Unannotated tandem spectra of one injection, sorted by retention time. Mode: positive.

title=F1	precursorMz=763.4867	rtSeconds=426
| m/z | Abundance |
| --- | --- |
| 129.0836 | 16 |
| 131.0752 | 18 |
| 131.1009 | 16 |
| 133.0786 | 100 |
| 146.0821 | 16 |
| 173.1206 | 19 |
| 177.1004 | 62 |
| 177.1348 | 26 |
| 180.0960 | 24 |
| 191.1202 | 46 |
| 195.1042 | 16 |
| 221.1309 | 17 |
| 229.1370 | 16 |
| 239.1299 | 22 |

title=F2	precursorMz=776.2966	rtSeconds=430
| m/z | Abundance |
| --- | --- |
| 133.0926 | 9 |
| 136.0819 | 19 |
| 159.0794 | 19 |
| 197.1330 | 9 |
| 203.1045 | 100 |
| 204.1055 | 9 |
| 225.1272 | 16 |
| 340.1568 | 12 |
| 366.1691 | 21 |
| 383.1940 | 36 |
| 411.1905 | 100 |
| 412.1927 | 24 |
| 546.2562 | 9 |
| 574.2525 | 12 |

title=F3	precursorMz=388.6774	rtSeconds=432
| m/z | Abundance |
| --- | --- |
| 106.0502 | 7 |
| 136.0784 | 76 |
| 137.0827 | 9 |
| 159.0813 | 31 |
| 185.0954 | 18 |
| 187.0825 | 8 |
| 197.1329 | 94 |
| 198.1319 | 11 |
| 203.1066 | 100 |
| 204.0872 | 8 |
| 204.1169 | 9 |
| 225.1256 | 27 |
| 294.1501 | 8 |
| 340.1677 | 15 |

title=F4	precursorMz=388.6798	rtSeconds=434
| m/z | Abundance |
| --- | --- |
| 133.0459 | 9 |
| 136.0781 | 63 |
| 137.0846 | 7 |
| 159.0775 | 31 |
| 185.0971 | 20 |
| 197.1332 | 83 |
| 198.1235 | 8 |
| 203.1042 | 100 |
| 204.1075 | 13 |
| 225.1265 | 29 |
| 226.1361 | 7 |
| 279.1075 | 6 |
| 294.1525 | 8 |
| 340.1579 | 21 |

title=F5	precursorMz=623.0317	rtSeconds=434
| m/z | Abundance |
| --- | --- |
| 133.0882 | 21 |
| 147.1034 | 6 |
| 177.1168 | 8 |
| 331.9615 | 10 |
| 351.9677 | 6 |
| 393.9800 | 18 |
| 413.9858 | 13 |
| 415.9795 | 11 |
| 455.9949 | 19 |
| 476.0029 | 19 |
| 477.9959 | 35 |
| 540.0148 | 100 |
| 541.0209 | 12 |
| 558.0273 | 30 |

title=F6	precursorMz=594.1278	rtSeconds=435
| m/z | Abundance |
| --- | --- |
| 102.0642 | 11 |
| 124.0859 | 13 |
| 129.0982 | 19 |
| 131.0880 | 12 |
| 133.0906 | 100 |
| 146.1023 | 13 |
| 147.1056 | 20 |
| 173.1160 | 14 |
| 175.1025 | 12 |
| 175.1236 | 12 |
| 177.1164 | 51 |
| 187.1233 | 10 |
| 191.1339 | 16 |
| 221.1483 | 15 |

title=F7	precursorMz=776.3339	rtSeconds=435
| m/z | Abundance |
| --- | --- |
| 133.0817 | 11 |
| 136.0746 | 20 |
| 159.0719 | 24 |
| 197.1246 | 10 |
| 203.0964 | 100 |
| 204.0941 | 8 |
| 225.1172 | 19 |
| 340.1355 | 17 |
| 366.1633 | 16 |
| 383.1912 | 23 |
| 411.1749 | 56 |
| 411.1868 | 55 |
| 412.1901 | 13 |
| 574.2731 | 9 |

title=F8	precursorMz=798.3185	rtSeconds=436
| m/z | Abundance |
| --- | --- |
| 129.0851 | 2 |
| 133.0833 | 11 |
| 147.0914 | 2 |
| 147.1061 | 3 |
| 173.0949 | 4 |
| 175.1213 | 2 |
| 177.1112 | 9 |
| 230.1374 | 2 |
| 235.1526 | 2 |
| 459.1781 | 16 |
| 460.1720 | 4 |
| 574.1995 | 4 |
| 575.1889 | 2 |
| 798.3160 | 100 |

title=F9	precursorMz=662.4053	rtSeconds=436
| m/z | Abundance |
| --- | --- |
| 101.0609 | 19 |
| 131.0888 | 23 |
| 133.0845 | 100 |
| 147.0972 | 28 |
| 153.1102 | 17 |
| 173.1012 | 20 |
| 177.1072 | 89 |
| 180.1040 | 15 |
| 187.1087 | 18 |
| 190.1071 | 17 |
| 191.1193 | 21 |
| 191.1376 | 16 |
| 199.0893 | 17 |
| 221.1433 | 25 |

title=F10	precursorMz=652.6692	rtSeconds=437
| m/z | Abundance |
| --- | --- |
| 102.0665 | 12 |
| 131.0854 | 15 |
| 133.0856 | 100 |
| 147.1002 | 22 |
| 173.1089 | 18 |
| 177.1081 | 65 |
| 180.1023 | 12 |
| 191.1263 | 20 |
| 195.1063 | 11 |
| 205.1414 | 11 |
| 213.1029 | 11 |
| 235.1470 | 13 |
| 244.1200 | 13 |
| 265.1596 | 11 |

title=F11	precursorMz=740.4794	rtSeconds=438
| m/z | Abundance |
| --- | --- |
| 101.0590 | 26 |
| 124.0791 | 20 |
| 129.0901 | 30 |
| 131.0820 | 36 |
| 133.0830 | 100 |
| 147.0992 | 27 |
| 151.0789 | 22 |
| 173.1125 | 33 |
| 175.1036 | 27 |
| 177.1062 | 91 |
| 180.1029 | 22 |
| 191.1220 | 44 |
| 221.1348 | 27 |
| 229.1429 | 22 |

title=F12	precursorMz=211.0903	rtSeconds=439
| m/z | Abundance |
| --- | --- |
| 115.0514 | 6 |
| 154.0682 | 6 |
| 155.1612 | 3 |
| 166.0568 | 6 |
| 167.0573 | 11 |
| 168.0605 | 8 |
| 169.0741 | 100 |
| 170.0854 | 11 |
| 185.0798 | 8 |
| 192.0592 | 9 |
| 192.0800 | 11 |
| 193.0703 | 87 |
| 194.0761 | 18 |
| 194.1130 | 7 |

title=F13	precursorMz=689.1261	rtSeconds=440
| m/z | Abundance |
| --- | --- |
| 101.0616 | 15 |
| 129.0954 | 18 |
| 131.0897 | 24 |
| 133.0847 | 100 |
| 147.0988 | 29 |
| 153.0997 | 14 |
| 173.1110 | 14 |
| 175.1124 | 23 |
| 177.1026 | 46 |
| 191.1325 | 31 |
| 205.1322 | 17 |
| 229.1425 | 16 |
| 235.1511 | 15 |
| 686.2707 | 17 |

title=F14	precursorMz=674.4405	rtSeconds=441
| m/z | Abundance |
| --- | --- |
| 101.0588 | 17 |
| 102.0623 | 15 |
| 109.0870 | 15 |
| 129.0954 | 20 |
| 131.0915 | 21 |
| 133.0901 | 100 |
| 146.0848 | 17 |
| 147.1055 | 30 |
| 173.1054 | 27 |
| 177.1081 | 41 |
| 177.1277 | 38 |
| 191.1448 | 31 |
| 221.1402 | 18 |
| 235.1492 | 21 |

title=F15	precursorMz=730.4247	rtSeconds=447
| m/z | Abundance |
| --- | --- |
| 129.0839 | 38 |
| 133.0779 | 100 |
| 147.0950 | 42 |
| 165.0776 | 20 |
| 173.1002 | 23 |
| 175.1092 | 27 |
| 177.1032 | 70 |
| 177.1263 | 46 |
| 188.1119 | 21 |
| 191.1069 | 28 |
| 193.0942 | 21 |
| 221.1440 | 25 |
| 235.1328 | 28 |
| 245.1137 | 21 |

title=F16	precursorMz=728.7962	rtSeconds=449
| m/z | Abundance |
| --- | --- |
| 103.0689 | 19 |
| 117.0891 | 17 |
| 129.0849 | 19 |
| 133.0832 | 100 |
| 134.0834 | 20 |
| 147.0985 | 24 |
| 173.1164 | 37 |
| 177.0733 | 35 |
| 177.1017 | 70 |
| 178.1026 | 18 |
| 187.0994 | 21 |
| 191.1301 | 23 |
| 205.1324 | 27 |
| 221.1360 | 24 |

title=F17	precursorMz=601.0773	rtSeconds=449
| m/z | Abundance |
| --- | --- |
| 101.0491 | 25 |
| 109.0795 | 15 |
| 129.0824 | 28 |
| 133.0741 | 100 |
| 147.0854 | 23 |
| 147.1080 | 24 |
| 173.1007 | 18 |
| 177.0945 | 31 |
| 177.1159 | 27 |
| 191.1067 | 18 |
| 220.1287 | 19 |
| 235.1239 | 14 |
| 244.1376 | 14 |
| 391.1952 | 15 |

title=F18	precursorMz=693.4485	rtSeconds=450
| m/z | Abundance |
| --- | --- |
| 103.0825 | 19 |
| 129.0861 | 23 |
| 131.0936 | 24 |
| 133.0853 | 100 |
| 147.0917 | 28 |
| 147.1146 | 21 |
| 173.1050 | 18 |
| 177.1072 | 57 |
| 177.1346 | 30 |
| 178.1101 | 16 |
| 187.1168 | 16 |
| 187.1573 | 16 |
| 191.1196 | 28 |
| 191.1540 | 21 |

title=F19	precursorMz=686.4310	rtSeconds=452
| m/z | Abundance |
| --- | --- |
| 129.0951 | 22 |
| 131.0944 | 22 |
| 133.0929 | 81 |
| 147.1079 | 62 |
| 177.1184 | 100 |
| 191.1343 | 51 |
| 205.1503 | 25 |
| 209.1338 | 25 |
| 221.1423 | 22 |
| 229.1664 | 36 |
| 235.1602 | 26 |
| 266.1996 | 29 |
| 326.2204 | 22 |
| 360.2038 | 31 |

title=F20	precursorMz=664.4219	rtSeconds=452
| m/z | Abundance |
| --- | --- |
| 101.0594 | 11 |
| 103.0783 | 14 |
| 129.0948 | 20 |
| 133.0878 | 100 |
| 147.1039 | 34 |
| 158.0928 | 14 |
| 165.1064 | 11 |
| 173.1196 | 15 |
| 177.1141 | 51 |
| 191.1316 | 35 |
| 205.1522 | 14 |
| 229.1578 | 16 |
| 235.1588 | 26 |
| 479.2880 | 11 |

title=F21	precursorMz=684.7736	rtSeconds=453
| m/z | Abundance |
| --- | --- |
| 129.0939 | 24 |
| 131.0975 | 22 |
| 133.0922 | 100 |
| 147.1115 | 36 |
| 153.0987 | 26 |
| 171.1048 | 22 |
| 173.1157 | 26 |
| 177.1114 | 81 |
| 191.1333 | 41 |
| 220.1806 | 20 |
| 229.1536 | 26 |
| 266.1942 | 40 |
| 327.1877 | 20 |
| 437.1889 | 23 |

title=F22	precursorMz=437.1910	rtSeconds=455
| m/z | Abundance |
| --- | --- |
| 130.0470 | 22 |
| 135.0756 | 33 |
| 137.0941 | 20 |
| 152.0181 | 19 |
| 164.1060 | 21 |
| 173.0970 | 24 |
| 253.1070 | 21 |
| 279.1497 | 21 |
| 294.1312 | 22 |
| 303.0952 | 100 |
| 303.1188 | 79 |
| 304.1564 | 19 |
| 379.1891 | 21 |
| 390.2566 | 19 |

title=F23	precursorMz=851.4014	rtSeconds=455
| m/z | Abundance |
| --- | --- |
| 437.1670 | 100 |
| 438.1666 | 26 |
| 438.2557 | 10 |
| 439.1732 | 5 |
| 439.2616 | 2 |

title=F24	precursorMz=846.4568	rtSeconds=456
| m/z | Abundance |
| --- | --- |
| 119.0834 | 69 |
| 120.0873 | 5 |
| 129.0442 | 7 |
| 129.0682 | 3 |
| 133.0802 | 5 |
| 135.0762 | 35 |
| 147.0564 | 7 |
| 281.1285 | 23 |
| 415.1943 | 59 |
| 416.1772 | 7 |
| 416.2094 | 9 |
| 416.2521 | 7 |
| 437.1770 | 100 |
| 438.1799 | 5 |

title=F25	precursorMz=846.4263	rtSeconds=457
| m/z | Abundance |
| --- | --- |
| 107.0833 | 3 |
| 119.0832 | 51 |
| 120.0843 | 4 |
| 133.0833 | 8 |
| 135.0783 | 18 |
| 147.0616 | 6 |
| 177.1053 | 4 |
| 245.1079 | 2 |
| 281.1323 | 18 |
| 282.1322 | 3 |
| 415.2000 | 40 |
| 416.2065 | 11 |
| 437.1815 | 100 |
| 438.1857 | 6 |

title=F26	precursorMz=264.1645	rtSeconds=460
| m/z | Abundance |
| --- | --- |
| 103.0553 | 6 |
| 107.0510 | 4 |
| 120.0834 | 100 |
| 120.1152 | 4 |
| 121.0551 | 3 |
| 121.0853 | 12 |
| 122.0876 | 3 |
| 131.0571 | 3 |
| 149.0657 | 4 |
| 162.0688 | 3 |
| 166.0913 | 10 |
| 189.1472 | 2 |
| 205.1886 | 2 |

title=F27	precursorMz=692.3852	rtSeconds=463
| m/z | Abundance |
| --- | --- |
| 101.0602 | 18 |
| 133.0830 | 26 |
| 177.0960 | 19 |
| 191.1267 | 22 |
| 221.1416 | 17 |
| 245.1268 | 16 |
| 347.1866 | 17 |
| 432.1993 | 21 |
| 437.1614 | 19 |
| 495.2272 | 32 |
| 579.2411 | 100 |
| 579.3730 | 33 |
| 580.2236 | 48 |
| 580.2937 | 21 |

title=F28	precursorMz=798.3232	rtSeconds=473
| m/z | Abundance |
| --- | --- |
| 133.0864 | 15 |
| 177.1207 | 11 |
| 184.0570 | 9 |
| 229.1566 | 9 |
| 230.1122 | 13 |
| 418.2081 | 9 |
| 459.1237 | 11 |
| 459.1789 | 30 |
| 483.1860 | 11 |
| 528.1722 | 9 |
| 574.1567 | 9 |
| 574.2263 | 22 |
| 711.3198 | 10 |
| 798.3286 | 100 |

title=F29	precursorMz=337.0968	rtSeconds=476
| m/z | Abundance |
| --- | --- |
| 111.1224 | 6 |
| 121.0535 | 6 |
| 149.0603 | 6 |
| 149.1450 | 7 |
| 151.0664 | 5 |
| 159.1128 | 5 |
| 165.0970 | 5 |
| 176.1332 | 14 |
| 183.0776 | 5 |
| 215.0243 | 6 |
| 237.1150 | 5 |
| 251.0670 | 6 |
| 276.0948 | 6 |
| 337.0926 | 100 |

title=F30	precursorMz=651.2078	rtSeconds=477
| m/z | Abundance |
| --- | --- |
| 337.0544 | 13 |
| 337.1042 | 100 |
| 337.1770 | 4 |
| 338.1062 | 20 |
| 339.1126 | 3 |

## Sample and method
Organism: Staphylococcus aureus
Instrument: maXis
Medium: BHI with XAD16
Method: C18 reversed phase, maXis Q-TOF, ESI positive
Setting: anaerobic
Extract: methanol-water (4:1)
Material: culture XAD16 extract
Treatment: monoculture
Strain: JE2
Study: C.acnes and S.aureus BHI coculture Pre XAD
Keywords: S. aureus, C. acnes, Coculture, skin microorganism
